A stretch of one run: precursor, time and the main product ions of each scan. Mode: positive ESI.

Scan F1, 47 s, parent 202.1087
abundant (>33%): 202.1114
less abundant (8-33%): 95.0783, 98.0185, 116.0309, 141.9580, 160.0941, 184.0992

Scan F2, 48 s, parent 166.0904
abundant (>33%): 120.0831
less abundant (8-33%): 107.0393, 125.0766, 154.9711

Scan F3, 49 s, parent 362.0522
abundant (>33%): 242.0999
less abundant (8-33%): 224.0833, 262.0958, 264.0779, 362.0548
low abundance (<8%): 183.0911, 243.1080

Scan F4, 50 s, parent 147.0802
abundant (>33%): 130.0505, 130.0832
less abundant (8-33%): 131.0524, 147.0793

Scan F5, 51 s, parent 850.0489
abundant (>33%): 807.9915, 850.0547
less abundant (8-33%): 297.9705, 344.9372, 431.9466, 471.9639, 547.7405, 567.8301, 675.9799, 809.0027, 810.0203
low abundance (<8%): 149.0750, 238.9523, 246.9181, 299.9177, 306.8520, 319.9291, 328.9575, 408.9447, 451.9886, 460.8177, 501.9501, 524.7769, 564.9631, 622.7794, 676.9775, 678.9579, 809.9832

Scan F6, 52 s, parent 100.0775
abundant (>33%): 100.0758
less abundant (8-33%): 100.0998, 100.1147
low abundance (<8%): 100.3412, 100.4729

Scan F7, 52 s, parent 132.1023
abundant (>33%): 86.0974, 132.1022

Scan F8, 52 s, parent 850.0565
abundant (>33%): 808.0026
less abundant (8-33%): 486.8915, 675.9915, 808.0988, 808.9658, 809.0443, 850.0560
low abundance (<8%): 175.9944, 230.9193, 234.9662, 284.8739, 299.9318, 322.9933, 339.9592, 341.9540, 404.8082, 405.8643, 431.9271, 501.9420, 524.8394, 538.7410, 539.8214, 545.0156, 581.9733, 624.9510, 628.7028, 651.8879, 676.9927

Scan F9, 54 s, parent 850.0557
abundant (>33%): 808.0137
less abundant (8-33%): 152.9979, 175.9960, 272.8592, 299.9407, 348.9591, 411.9183, 442.7614, 451.9546, 452.9403, 471.9663, 523.9719, 543.9789, 675.9932, 807.8911, 809.0118, 850.0632
low abundance (<8%): 247.9282, 317.9305, 319.9260, 319.9464, 348.9858, 350.9716, 388.8496, 430.8195, 448.9613, 561.9811, 676.0580

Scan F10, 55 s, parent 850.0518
abundant (>33%): 808.0048
less abundant (8-33%): 228.9263, 238.9620, 431.9498, 563.9695, 583.9803, 653.6760, 677.0272, 807.9150, 808.9993, 809.0541, 810.0078, 850.0601
low abundance (<8%): 205.9836, 216.9556, 248.9169, 254.9725, 266.9276, 340.9420, 356.9812, 373.0133, 391.9333, 411.9548, 424.9245, 471.9521, 543.9565, 675.9888, 808.9600

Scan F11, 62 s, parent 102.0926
abundant (>33%): 102.0946
less abundant (8-33%): 102.0473
low abundance (<8%): 102.4899

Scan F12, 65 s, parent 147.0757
abundant (>33%): 147.0775
less abundant (8-33%): 84.0430, 119.0752, 129.1002, 131.0568
low abundance (<8%): 131.1343

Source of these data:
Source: Homo sapiens
Instrument: maXis
Study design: Cultures of human cells and their media were analysed by LC-MS on a maXis instrument.
Preparation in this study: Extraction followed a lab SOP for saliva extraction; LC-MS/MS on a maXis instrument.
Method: maXis
Material: cell culture
Title: Human cell cultures
Tags: cell cultures, media
Repository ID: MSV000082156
